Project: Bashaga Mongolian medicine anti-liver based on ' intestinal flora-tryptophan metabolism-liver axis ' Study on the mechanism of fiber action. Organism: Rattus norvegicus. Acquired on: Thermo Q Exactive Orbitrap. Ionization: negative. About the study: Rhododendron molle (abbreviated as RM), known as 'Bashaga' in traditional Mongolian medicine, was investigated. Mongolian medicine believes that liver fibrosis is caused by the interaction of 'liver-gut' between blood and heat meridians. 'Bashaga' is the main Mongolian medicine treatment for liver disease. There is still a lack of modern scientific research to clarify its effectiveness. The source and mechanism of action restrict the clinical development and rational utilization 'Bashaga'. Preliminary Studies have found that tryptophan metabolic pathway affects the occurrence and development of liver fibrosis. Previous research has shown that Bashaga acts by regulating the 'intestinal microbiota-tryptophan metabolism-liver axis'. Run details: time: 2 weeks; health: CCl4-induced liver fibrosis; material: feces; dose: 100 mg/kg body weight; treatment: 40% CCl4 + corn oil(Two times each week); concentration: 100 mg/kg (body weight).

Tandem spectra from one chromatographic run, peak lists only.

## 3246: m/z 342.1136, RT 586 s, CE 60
99.924 ... 1.00 / 147.151 ... 0.12 / 298.540 ... 0.11 / 239.454 ... 0.10 / 100.312 ... 0.10 /
294.429 ... 0.10 / 278.768 ... 0.10 / 70.537 ... 0.09

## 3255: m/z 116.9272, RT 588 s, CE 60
99.924 ... 1.00 / 100.924 ... 0.14 / 116.927 ... 0.12

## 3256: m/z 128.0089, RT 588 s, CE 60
92.342 ... 1.00 / 69.907 ... 0.29 / 112.479 ... 0.28 / 125.334 ... 0.23 / 80.952 ... 0.22 /
52.284 ... 0.21 / 67.347 ... 0.20 / 83.162 ... 0.20 / 51.546 ... 0.19 / 56.273 ... 0.19

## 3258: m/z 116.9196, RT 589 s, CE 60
99.924 ... 1.00 / 100.924 ... 0.13

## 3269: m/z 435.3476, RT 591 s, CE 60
92.345 ... 1.00 / 92.340 ... 0.74 / 84.400 ... 0.47 / 79.883 ... 0.45 / 172.584 ... 0.44 /
183.771 ... 0.43 / 69.927 ... 0.42 / 101.484 ... 0.36

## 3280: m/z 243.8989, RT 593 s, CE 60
61.987 ... 1.00 / 92.342 ... 0.24 / 123.664 ... 0.04 / 111.448 ... 0.04

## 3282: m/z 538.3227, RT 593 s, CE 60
61.987 ... 1.00

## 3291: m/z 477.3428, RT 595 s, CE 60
197.007 ... 1.00 / 97.877 ... 0.94 / 278.980 ... 0.94 / 149.085 ... 0.84 / 239.757 ... 0.83

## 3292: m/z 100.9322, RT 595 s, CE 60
99.924 ... 1.00 / 100.924 ... 0.10 / 100.932 ... 0.06 / 100.960 ... 0.02

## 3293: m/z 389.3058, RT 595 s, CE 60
92.341 ... 1.00 / 64.453 ... 0.19 / 94.416 ... 0.19 / 107.385 ... 0.19 / 277.657 ... 0.19 /
164.351 ... 0.18 / 91.381 ... 0.18 / 107.773 ... 0.17 / 53.296 ... 0.15 / 67.099 ... 0.15 /
78.442 ... 0.14

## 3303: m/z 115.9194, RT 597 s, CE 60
99.924 ... 1.00 / 115.919 ... 0.14 / 100.924 ... 0.05

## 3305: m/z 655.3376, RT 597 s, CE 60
61.987 ... 1.00 / 358.244 ... 0.05 / 430.465 ... 0.05 / 520.406 ... 0.05 / 360.972 ... 0.05
